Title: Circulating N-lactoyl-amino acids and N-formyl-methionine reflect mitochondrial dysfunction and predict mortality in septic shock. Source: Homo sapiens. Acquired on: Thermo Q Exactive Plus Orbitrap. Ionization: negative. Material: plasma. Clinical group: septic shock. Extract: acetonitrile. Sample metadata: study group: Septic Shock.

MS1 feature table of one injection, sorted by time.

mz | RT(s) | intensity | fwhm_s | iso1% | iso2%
146.046 | 379 | 9.0e5 | 7 | - | -
515.098 | 379 | 8.9e5 | 5 | 31 | -
173.009 | 379 | 8.2e5 | 7 | - | -
671.077 | 379 | 6.7e5 | 4 | - | -
132.030 | 379 | 5.4e5 | 8 | - | -
693.059 | 379 | 4.3e5 | 4 | 53 | -
220.065 | 379 | 3.7e5 | 7 | - | -
370.078 | 379 | 3.0e5 | 4 | - | -
261.073 | 379 | 3.0e5 | 6 | - | -
395.056 | 379 | 2.8e5 | 6 | - | -
431.023 | 379 | 2.5e5 | 5 | - | -
377.086 | 379 | 2.3e5 | 6 | - | -
247.094 | 379 | 2.1e5 | 7 | - | -
457.031 | 379 | 2.0e5 | 6 | - | -
203.104 | 379 | 1.9e5 | 5 | - | -
78.265 | 379 | 1.9e5 | 5 | - | -
97.030 | 379 | 1.7e5 | 6 | - | -
539.034 | 379 | 1.7e5 | 7 | - | -
128.035 | 379 | 1.6e5 | 13 | - | -
621.037 | 379 | 1.3e5 | 7 | - | -
112.040 | 379 | 1.3e5 | 4 | - | -
222.044 | 379 | 1.2e5 | 5 | - | -
187.025 | 379 | 1.1e5 | 6 | - | -
99.020 | 379 | 1.1e5 | 23 | - | -
268.086 | 379 | 1.1e5 | 5 | - | -
433.011 | 379 | 9.6e4 | 5 | - | -
158.939 | 379 | 9.5e4 | 6 | - | -
130.051 | 379 | 8.7e4 | 6 | - | -
102.056 | 379 | 8.6e4 | 7 | - | -
283.029 | 379 | 7.9e4 | 5 | - | -
259.094 | 379 | 7.8e4 | 7 | - | -
131.083 | 379 | 7.8e4 | 7 | - | -
228.107 | 379 | 6.1e4 | 7 | - | -
523.002 | 379 | 5.9e4 | 8 | - | -
122.025 | 381 | 6.2e5 | 6 | - | -
351.008 | 381 | 3.7e5 | 5 | - | -
147.030 | 381 | 3.5e5 | 7 | - | -
190.036 | 381 | 3.3e5 | 5 | - | -
88.988 | 381 | 3.2e5 | 6 | - | -
149.009 | 381 | 3.0e5 | 4 | - | -
342.000 | 381 | 3.0e5 | 5 | - | -
201.026 | 381 | 2.1e5 | 7 | - | -
240.001 | 381 | 2.1e5 | 5 | - | -
117.017 | 381 | 2.0e5 | 8 | - | -
355.088 | 381 | 1.9e5 | 6 | - | -
115.004 | 381 | 1.9e5 | 7 | - | -
203.067 | 381 | 1.8e5 | 5 | - | -
308.099 | 381 | 1.4e5 | 6 | - | -
185.057 | 381 | 1.3e5 | 4 | - | -
88.041 | 381 | 1.1e5 | 9 | - | -
391.002 | 381 | 1.1e5 | 5 | - | -
114.056 | 381 | 9.4e4 | 7 | - | -
376.119 | 381 | 8.3e4 | 6 | - | -
101.061 | 382 | 9.7e5 | 6 | - | -
323.091 | 382 | 1.7e5 | 5 | - | -
247.051 | 382 | 1.3e5 | 8 | - | -
410.124 | 382 | 7.6e4 | 5 | - | -
445.093 | 383 | 3.2e5 | 7 | 22 | -
144.976 | 383 | 1.5e5 | 14 | - | -
467.074 | 383 | 1.2e5 | 5 | - | -
100.986 | 384 | 8.7e5 | 17 | - | -
349.040 | 384 | 7.9e5 | 6 | 13 | -
279.072 | 384 | 1.4e5 | 5 | - | -
114.933 | 384 | 1.3e5 | 5 | - | -
247.082 | 384 | 1.1e5 | 5 | - | -
297.103 | 384 | 8.4e4 | 6 | - | -
126.905 | 384 | 7.5e4 | 20 | - | -
157.994 | 384 | 6.7e4 | 17 | - | -
352.946 | 385 | 2.2e5 | 9 | - | -
540.914 | 385 | 6.5e4 | 6 | - | -
233.078 | 387 | 6.0e5 | 7 | 7 | -
255.060 | 387 | 1.5e5 | 6 | - | -
182.989 | 387 | 1.2e5 | 14 | - | -
211.034 | 387 | 1.1e5 | 6 | - | -
255.048 | 387 | 1.0e5 | 6 | - | -
474.941 | 387 | 9.4e4 | 6 | - | -
528.213 | 387 | 9.4e4 | 5 | 57 | -
343.125 | 387 | 7.0e4 | 11 | - | -
458.910 | 387 | 6.8e4 | 7 | - | -
376.907 | 387 | 6.3e4 | 5 | - | -
277.042 | 387 | 6.3e4 | 5 | - | -
114.980 | 387 | 5.5e4 | 9 | - | -
172.958 | 388 | 6.8e5 | 7 | - | -
353.150 | 388 | 5.3e5 | 9 | - | -
171.041 | 388 | 4.1e5 | 7 | - | -
215.068 | 388 | 4.1e5 | 7 | 8 | -
185.076 | 388 | 3.5e5 | 11 | - | -
325.114 | 388 | 2.7e5 | 5 | - | -
221.067 | 388 | 2.5e5 | 26 | - | -
413.171 | 388 | 2.3e5 | 7 | - | -
105.038 | 388 | 1.9e5 | 12 | - | -
229.094 | 388 | 1.7e5 | 10 | - | -
416.145 | 388 | 1.3e5 | 7 | - | -
264.109 | 388 | 1.3e5 | 5 | - | -
178.072 | 388 | 1.3e5 | 10 | - | -
118.041 | 388 | 1.2e5 | 13 | - | -
392.939 | 388 | 1.1e5 | 7 | - | -
285.990 | 388 | 1.0e5 | 7 | - | -
673.232 | 388 | 9.7e4 | 6 | - | -
154.947 | 388 | 9.7e4 | 7 | - | -
